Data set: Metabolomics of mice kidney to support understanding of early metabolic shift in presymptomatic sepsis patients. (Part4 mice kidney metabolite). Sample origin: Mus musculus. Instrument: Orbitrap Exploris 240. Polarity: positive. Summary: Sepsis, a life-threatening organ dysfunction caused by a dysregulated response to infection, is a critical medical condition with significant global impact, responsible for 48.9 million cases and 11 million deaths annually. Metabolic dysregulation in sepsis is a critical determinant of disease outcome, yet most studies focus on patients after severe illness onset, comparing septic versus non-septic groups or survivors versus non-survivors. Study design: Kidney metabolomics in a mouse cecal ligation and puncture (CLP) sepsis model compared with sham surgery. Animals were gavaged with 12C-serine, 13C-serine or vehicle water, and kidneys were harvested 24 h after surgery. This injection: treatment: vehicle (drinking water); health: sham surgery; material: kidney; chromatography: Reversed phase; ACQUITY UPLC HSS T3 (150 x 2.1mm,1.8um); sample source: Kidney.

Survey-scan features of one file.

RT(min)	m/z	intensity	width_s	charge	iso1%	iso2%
6.70	511.347	1.3e6	3	-	-	-
6.70	813.679	1.1e6	3	2	145	-
6.70	568.831	5.1e5	3	2	61	-
6.70	601.356	4.7e5	3	2	56	-
6.70	185.128	4.1e5	3	-	-	-
6.70	671.049	4.0e5	3	3	101	-
6.70	199.180	3.5e5	6	-	-	-
6.70	651.347	3.0e5	3	-	-	-
6.70	199.126	2.3e5	19	-	-	-
6.70	754.408	2.1e5	3	-	-	-
6.71	243.170	1.5e6	3	-	-	-
6.71	588.305	1.4e6	3	-	-	-
6.71	643.733	1.4e6	3	-	-	-
6.71	643.933	1.4e6	3	-	-	-
6.71	224.084	1.4e6	3	-	-	-
6.71	588.055	1.4e6	3	2	94	-
6.71	596.039	1.3e6	3	2	80	-
6.71	375.130	1.3e6	3	-	-	-
6.71	297.127	1.3e6	3	-	-	-
6.71	263.139	1.2e6	3	-	-	-
6.71	594.312	1.1e6	3	2	53	-
6.71	354.200	1.0e6	3	-	-	-
6.71	794.382	9.7e5	3	3	145	-
6.71	643.531	8.6e5	3	-	-	-
6.71	674.051	7.9e5	3	3	91	-
6.71	644.133	7.9e5	3	-	-	-
6.71	397.112	7.3e5	3	-	-	-
6.71	596.791	5.4e5	3	-	-	-
6.71	588.806	5.1e5	3	-	-	-
6.71	289.116	5.0e5	3	-	-	-
6.71	599.652	4.9e5	3	3	119	-
6.71	601.785	4.6e5	3	-	-	-
6.71	644.333	4.5e5	3	-	-	-
6.71	809.909	4.4e5	3	-	-	-
6.71	893.873	4.4e5	2	3	106	-
6.71	601.534	4.2e5	3	2	54	-
6.71	794.050	3.9e5	3	-	-	-
6.71	810.157	3.3e5	3	-	-	-
6.71	801.710	3.2e5	3	-	-	-
6.71	201.123	2.9e5	3	-	-	-
6.71	505.790	2.8e5	3	-	-	-
6.71	654.343	2.7e5	3	-	-	-
6.71	791.066	2.4e5	3	3	135	-
6.71	165.091	2.2e5	4	-	-	-
6.71	143.107	1.9e5	24	-	-	-
6.71	584.565	1.7e5	3	-	-	-
6.72	586.815	9.9e5	3	-	-	-
6.72	670.909	8.9e5	3	-	-	-
6.72	671.158	6.7e5	3	-	-	-
6.72	788.910	5.5e5	3	-	-	-
6.72	670.657	4.6e5	3	-	-	-
6.72	732.183	4.5e5	3	-	-	-
6.72	412.210	3.6e5	3	-	-	-
6.72	732.434	3.1e5	3	-	-	-
6.72	660.143	3.0e5	2	-	-	-
6.72	627.095	2.8e5	3	-	-	-
6.72	483.981	2.7e5	6	3	74	-
6.72	765.405	2.5e5	7	-	-	-
6.72	708.335	2.5e5	3	-	-	-
6.72	779.085	2.3e5	4	3	165	-
6.73	696.170	1.6e6	3	2	50	-
6.73	696.420	1.4e6	3	-	-	-
6.73	257.150	1.4e6	3	-	-	-
6.73	695.919	1.0e6	3	1	57	-
6.73	275.160	9.7e5	4	-	-	-
6.73	269.147	8.3e5	3	-	-	-
6.73	628.664	6.2e5	3	3	109	-
6.73	471.756	5.1e5	3	2	49	-
6.73	927.557	4.5e5	3	3	140	-
6.73	393.756	3.9e5	4	2	44	-
6.73	735.686	3.8e5	3	2	52	-
6.73	73.065	3.5e5	5	-	-	-
6.73	627.347	3.3e5	3	-	-	-
6.73	309.181	2.5e5	3	-	-	-
6.74	318.181	1.4e6	3	-	-	-
6.74	357.215	1.2e6	3	2	37	-
6.74	713.423	7.7e5	3	1	40	-
6.74	186.149	6.1e5	3	-	-	-
6.74	679.757	6.1e5	3	3	125	-
6.74	510.069	5.6e5	3	2	51	-
6.74	510.320	5.4e5	3	-	-	-
6.74	378.203	4.7e5	3	-	-	-
6.74	710.378	4.6e5	3	-	-	-
6.74	735.939	3.6e5	3	-	-	-
6.74	306.191	3.4e5	3	-	-	-
6.74	578.339	2.6e5	3	-	-	-
6.74	832.962	2.6e5	3	-	-	-
6.74	400.185	2.4e5	3	-	-	-
6.74	711.046	2.2e5	3	-	-	-
6.74	373.245	1.5e5	7	-	-	-
6.75	338.205	1.7e6	3	-	-	-
6.75	808.169	1.6e6	3	-	-	-
6.75	807.918	1.4e6	3	2	64	-
6.75	646.737	1.4e6	3	-	-	-
6.75	646.536	1.3e6	3	-	-	-
6.75	807.667	9.2e5	3	-	-	-
6.75	646.937	9.0e5	3	-	-	-
6.75	646.336	8.3e5	3	-	-	-
6.75	492.318	5.2e5	3	-	-	-
6.75	206.154	4.4e5	4	-	-	-
6.75	490.246	4.3e5	3	-	-	-
6.75	261.145	4.3e5	3	-	-	-
6.75	647.138	3.9e5	3	-	-	-
6.75	744.395	3.4e5	3	-	-	-
6.75	773.398	3.3e5	3	-	-	-
6.75	699.925	3.1e5	3	-	-	-
6.75	285.124	3.0e5	3	-	-	-
6.75	699.674	2.8e5	3	-	-	-
6.75	773.598	2.0e5	3	-	-	-
6.76	642.352	1.3e6	3	2	65	-
6.76	273.121	1.3e6	3	-	-	-
6.76	180.102	7.3e5	3	-	-	-
6.76	340.260	5.6e5	3	-	-	-
6.76	662.884	5.4e5	3	2	80	-
6.76	683.338	4.4e5	3	3	125	-
6.76	873.143	4.2e5	3	3	123	-
6.76	123.117	2.4e5	4	-	-	-
6.76	380.218	2.2e5	3	-	-	-
6.76	835.463	1.6e5	4	-	-	-
6.77	301.152	9.2e5	3	-	-	-
6.77	635.370	8.2e5	3	2	58	-
6.77	566.352	4.9e5	3	-	-	-
6.77	190.086	4.6e5	11	-	-	-
6.77	657.675	4.4e5	3	3	118	-
6.77	315.105	4.0e5	5	-	-	-
6.77	310.150	3.0e5	5	-	-	-
6.77	767.149	2.6e5	3	-	-	-
6.77	578.852	2.6e5	3	2	69	-
6.77	767.293	2.4e5	3	-	-	-
6.77	597.837	2.3e5	3	-	-	-
6.77	293.123	2.1e5	5	-	-	-
6.77	743.643	1.7e5	3	-	-	-
6.77	822.441	1.4e5	3	-	-	-
6.78	564.360	1.6e6	3	-	-	-
6.78	362.208	1.5e6	3	1	22	-
6.78	733.128	1.1e6	3	2	48	-
6.78	732.877	7.7e5	3	2	135	-
6.78	758.376	7.4e5	3	2	81	-
6.78	303.132	7.3e5	3	-	-	-
6.78	275.113	6.8e5	5	-	-	-
6.78	617.306	5.1e5	3	2	61	-
6.78	725.329	4.7e5	3	-	-	-
6.78	233.102	3.2e5	5	-	-	-
6.78	604.845	2.7e5	3	-	-	-
6.78	675.854	2.4e5	3	2	90	-
6.78	421.245	2.2e5	3	-	-	-
6.80	558.659	7.7e5	3	3	79	-
6.80	762.780	5.8e5	3	3	132	-
6.80	491.287	5.5e5	3	-	-	-
6.80	346.324	3.8e5	3	3	70	-
6.80	413.276	2.7e5	3	-	-	-
6.80	565.013	2.6e5	3	-	-	-
6.80	764.411	2.6e5	3	2	76	-
6.80	691.723	2.5e5	3	3	119	-
6.80	694.914	2.2e5	3	-	-	-
6.80	215.125	2.1e5	7	-	-	-
6.80	695.165	1.5e5	3	-	-	-
6.81	542.786	6.7e5	3	2	49	-
6.81	401.276	6.2e5	4	-	-	-
6.81	572.814	5.9e5	3	2	67	-
6.81	193.143	4.3e5	7	-	-	-
6.81	572.337	4.2e5	3	-	-	-
6.81	394.234	3.2e5	3	-	-	-
6.81	607.346	3.1e5	3	-	-	-
6.81	88.021	2.1e5	4	-	-	-
6.81	117.091	2.1e5	7	-	-	-
6.81	423.258	2.0e5	5	-	-	-
6.81	589.824	1.9e5	5	2	65	-
6.81	931.148	1.4e5	3	-	-	-
6.82	352.221	1.0e6	3	-	-	-
6.82	299.140	4.3e5	5	-	-	-
6.82	672.357	3.7e5	3	-	-	-
6.82	677.925	2.6e5	3	-	-	-
6.83	911.485	9.2e5	3	3	126	-
6.83	839.473	7.1e5	3	2	90	-
6.83	415.303	4.3e5	4	-	-	-
6.83	493.303	4.2e5	3	-	-	-
6.83	670.859	2.7e5	4	-	-	-
6.83	929.502	1.6e5	3	-	-	-
6.84	249.127	1.5e6	3	-	-	-
6.84	608.386	1.3e6	3	-	-	-
6.84	696.797	8.4e5	3	-	-	-
6.84	673.590	7.8e5	3	-	-	-
6.84	453.509	7.2e5	3	-	-	-
6.84	673.791	7.0e5	3	-	-	-
6.84	316.223	6.4e5	3	-	-	-
6.84	696.997	6.3e5	3	-	-	-
6.84	556.801	5.8e5	3	2	75	-
6.84	673.992	5.6e5	3	-	-	-
6.84	557.335	5.1e5	3	-	-	-
6.84	504.303	3.4e5	3	-	-	-
6.84	153.091	3.3e5	6	-	-	-
6.84	893.469	2.7e5	6	-	-	-
6.84	107.085	2.2e5	6	-	-	-
6.84	125.096	2.1e5	31	-	-	-
6.84	772.395	1.9e5	3	-	-	-
6.85	301.152	1.3e6	4	1	21	-
6.85	648.364	1.1e6	3	2	82	-
6.85	611.336	1.1e6	3	3	109	-
6.85	733.712	7.9e5	3	3	84	-
6.85	188.128	7.1e5	3	-	-	-
6.85	696.596	6.6e5	3	-	-	-
6.85	621.982	6.6e5	3	3	100	-
6.85	453.259	5.0e5	3	2	76	-
6.85	762.743	3.2e5	3	-	-	-
6.85	580.832	3.0e5	3	-	-	-
6.85	580.664	2.9e5	3	-	-	-
6.85	152.107	2.7e5	4	-	-	-
6.85	465.214	2.7e5	3	-	-	-
6.85	719.397	2.7e5	6	-	-	-
6.85	387.260	2.4e5	3	-	-	-
6.85	787.735	2.2e5	3	-	-	-
6.85	202.144	1.9e5	5	-	-	-
6.85	211.133	1.7e5	15	-	-	-
6.86	792.747	9.9e5	3	3	124	-
6.86	668.113	9.8e5	3	2	45	-
6.86	290.150	8.6e5	3	-	-	-
6.86	855.096	6.8e5	3	-	-	-
6.86	667.862	5.4e5	4	2	127	-
6.86	890.482	4.7e5	3	-	-	-
6.86	871.207	4.7e5	3	-	-	-
6.86	890.815	3.5e5	3	-	-	-
6.86	232.154	3.2e5	3	-	-	-
6.86	302.207	3.2e5	3	-	-	-
6.86	432.307	1.8e5	3	-	-	-
6.87	226.141	1.3e6	3	-	-	-
6.87	472.313	1.1e6	2	-	-	-
6.87	155.107	8.6e5	5	-	-	-
6.87	684.386	7.3e5	3	2	76	-
6.87	811.747	6.7e5	3	3	119	-
6.87	580.278	6.3e5	3	-	-	-
6.87	173.117	4.6e5	5	-	-	-
6.87	342.239	4.3e5	3	-	-	-
6.87	588.333	3.1e5	3	-	-	-
6.87	417.271	3.0e5	4	-	-	-
6.87	372.189	2.6e5	7	-	-	-
6.87	908.501	2.4e5	3	-	-	-
6.87	439.253	2.4e5	3	-	-	-
6.88	773.405	1.0e6	5	3	109	-
6.88	86.096	9.1e5	5	-	-	-
6.88	132.102	8.8e5	5	-	-	-
6.88	652.413	6.5e5	3	-	-	-
6.88	960.843	6.1e5	3	3	88	-
6.88	736.633	5.6e5	3	-	-	-
6.88	892.717	4.8e5	3	2	90	-
6.88	892.462	4.1e5	4	2	168	-
6.88	736.883	4.0e5	3	-	-	-
6.88	387.297	4.0e5	3	-	-	-
6.88	703.291	3.9e5	2	-	-	-
6.88	109.101	3.5e5	9	-	-	-
6.88	781.546	2.9e5	3	-	-	-
6.88	556.321	2.9e5	3	-	-	-
6.88	833.457	2.4e5	4	-	-	-
6.88	736.380	2.3e5	3	-	-	-
6.88	523.349	2.2e5	3	-	-	-
6.88	416.312	2.0e5	3	-	-	-
6.88	590.355	1.5e5	3	-	-	-
6.90	705.884	1.2e6	3	2	88	-
6.90	732.937	7.7e5	3	2	65	-
6.90	571.319	6.9e5	3	-	-	-
6.90	761.089	6.9e5	3	3	131	-
6.90	571.570	6.6e5	3	-	-	-
6.90	571.068	5.7e5	3	-	-	-
6.90	781.212	5.7e5	3	-	-	-
6.90	732.687	5.3e5	3	2	140	-
6.90	781.324	4.8e5	3	-	-	-
6.90	878.988	4.4e5	3	-	-	-
6.90	821.130	4.2e5	3	3	151	-
6.90	781.100	3.8e5	3	3	113	-
6.90	720.634	3.7e5	3	2	128	-
6.90	702.694	3.7e5	5	3	106	-
6.90	703.191	3.4e5	3	-	-	-
6.90	616.350	3.4e5	3	-	-	-
6.90	703.394	3.0e5	5	-	-	-
6.90	373.245	2.5e5	5	-	-	-
6.90	872.455	2.1e5	3	-	-	-
6.91	563.317	1.6e6	3	2	60	-
6.91	200.128	1.5e6	3	-	-	-
6.91	389.219	1.3e6	3	-	-	-
6.91	411.201	1.3e6	3	-	-	-
6.91	762.942	7.3e5	3	2	117	-
6.91	708.716	7.2e5	3	3	140	-
6.91	140.107	3.4e5	3	-	-	-
6.91	359.229	3.3e5	3	-	-	-
6.91	241.068	3.0e5	3	-	-	-
6.91	713.675	2.3e5	3	-	-	-
6.91	878.738	2.3e5	3	-	-	-
6.91	665.330	1.4e5	3	-	-	-
6.92	581.325	1.5e6	4	2	60	-
6.92	644.036	1.4e6	3	3	110	-
6.92	309.181	9.9e5	5	-	-	-
6.92	558.289	6.3e5	3	-	-	-
6.92	696.438	5.4e5	2	-	-	-
6.92	331.163	4.7e5	4	-	-	-
6.92	348.723	4.7e5	3	-	-	-
6.92	357.236	3.8e5	3	-	-	-
6.92	489.331	3.4e5	3	-	-	-
6.92	780.436	2.2e5	3	-	-	-
6.92	472.256	1.9e5	3	-	-	-
6.92	795.441	1.7e5	6	-	-	-
6.92	128.107	1.7e5	13	-	-	-
6.92	407.229	1.6e5	3	-	-	-
6.93	836.428	1.5e6	3	3	113	-
6.93	313.155	7.8e5	3	-	-	-
6.93	624.551	6.8e5	3	-	-	-
6.93	173.081	6.7e5	3	-	-	-
6.93	283.142	5.6e5	3	-	-	-
6.93	652.827	4.6e5	3	-	-	-
6.93	636.694	4.2e5	3	3	76	-
6.93	624.349	4.1e5	4	-	-	-
6.93	234.134	4.1e5	3	-	-	-
6.93	72.081	4.1e5	4	-	-	-
6.93	213.160	3.3e5	10	-	-	-
6.93	651.823	2.3e5	3	-	-	-
6.93	673.579	1.9e5	3	-	-	-
6.93	687.519	1.8e5	3	-	-	-
6.94	619.327	1.4e6	3	2	104	-
6.94	842.630	1.4e6	3	-	-	-
6.94	825.428	1.3e6	3	3	78	-
6.94	318.181	1.3e6	3	-	-	-
6.94	764.398	1.2e6	3	1	49	14
6.94	714.199	1.1e6	3	-	-	-
6.94	842.831	1.0e6	3	-	-	-
6.94	857.239	9.8e5	3	-	-	-
6.94	502.786	9.4e5	3	-	-	-
6.94	843.031	9.2e5	3	-	-	-
6.94	663.043	9.0e5	2	-	-	-
6.94	784.752	8.9e5	3	3	137	-
6.94	856.436	8.7e5	3	1	69	-
6.94	825.224	8.7e5	3	-	-	-
6.94	825.023	7.5e5	3	-	-	-
6.94	714.032	6.9e5	3	3	144	-
6.94	663.712	6.7e5	3	-	-	-
6.94	901.462	5.9e5	3	-	-	-
6.94	831.461	5.4e5	2	3	124	-
6.94	687.688	5.2e5	3	-	-	-
6.94	826.436	4.9e5	3	-	-	-
6.94	702.192	4.7e5	3	3	76	-
6.94	350.208	4.4e5	3	-	-	-
6.94	843.231	4.2e5	3	-	-	-
6.94	694.049	3.8e5	3	3	118	-
6.94	824.824	3.5e5	3	-	-	-
6.94	731.382	3.3e5	3	-	-	-
6.94	825.626	3.3e5	3	-	-	-
6.95	619.578	1.6e6	3	2	49	-
6.95	842.428	1.3e6	3	-	-	-
6.95	276.181	1.2e6	3	-	-	-
6.95	379.249	6.9e5	3	-	-	-
6.95	498.804	5.8e5	5	2	57	-
6.95	646.692	5.4e5	3	3	135	-
6.95	958.541	4.9e5	3	2	98	-
6.95	777.936	4.9e5	3	-	-	-
6.95	874.467	4.7e5	4	-	-	-
6.95	901.212	4.5e5	3	2	72	-
6.95	71.041	3.9e5	3	-	-	-
6.95	408.250	2.6e5	5	-	-	-
6.95	896.223	2.4e5	3	-	-	-
6.95	767.429	2.1e5	4	-	-	-
6.95	786.379	2.0e5	4	-	-	-
6.95	169.086	2.0e5	15	-	-	-
6.96	673.849	7.6e5	3	2	82	-
6.96	294.179	5.0e5	3	-	-	-
6.96	227.175	4.4e5	3	-	-	-
6.96	770.925	4.0e5	3	-	-	-
6.96	747.419	1.8e5	6	-	-	-
6.97	558.323	1.7e6	3	3	99	-
6.97	301.152	7.2e5	4	-	-	-
6.97	933.347	5.3e5	3	-	-	-
6.97	933.525	4.7e5	5	-	-	-
6.97	933.641	4.3e5	3	-	-	-
6.97	453.344	4.2e5	3	-	-	-
6.97	115.075	2.8e5	3	-	-	-
6.97	741.413	2.6e5	3	-	-	-
6.97	745.399	2.1e5	3	-	-	-
6.98	435.240	1.1e6	3	-	-	-
6.98	437.274	1.1e6	3	-	-	-
6.98	933.465	6.9e5	3	-	-	-
6.98	247.111	6.7e5	3	-	-	-
6.98	401.262	6.6e5	3	-	-	-
6.98	719.426	6.3e5	3	2	72	-
6.98	933.287	4.6e5	3	-	-	-
6.98	937.982	4.3e5	3	2	68	-
6.98	933.583	3.6e5	4	-	-	-
6.98	589.983	2.8e5	3	3	140	-
6.98	734.913	1.8e5	3	-	-	-
7.00	886.251	1.4e6	3	-	-	-
7.00	886.451	1.1e6	3	-	-	-
7.00	886.051	1.0e6	3	-	-	-
7.00	858.995	9.9e5	3	2	113	-
7.00	596.678	9.8e5	3	3	99	-
7.00	886.652	9.1e5	3	-	-	-
7.00	763.096	7.9e5	3	-	-	-
7.00	738.710	7.9e5	4	3	83	-
7.00	738.543	7.5e5	3	3	120	-
7.00	775.102	5.9e5	3	3	121	-
7.00	886.855	5.4e5	3	-	-	-
7.00	700.375	5.4e5	3	-	-	-
7.00	779.826	4.5e5	4	-	-	-
7.00	650.192	3.8e5	3	-	-	-
7.00	780.029	3.4e5	3	-	-	-
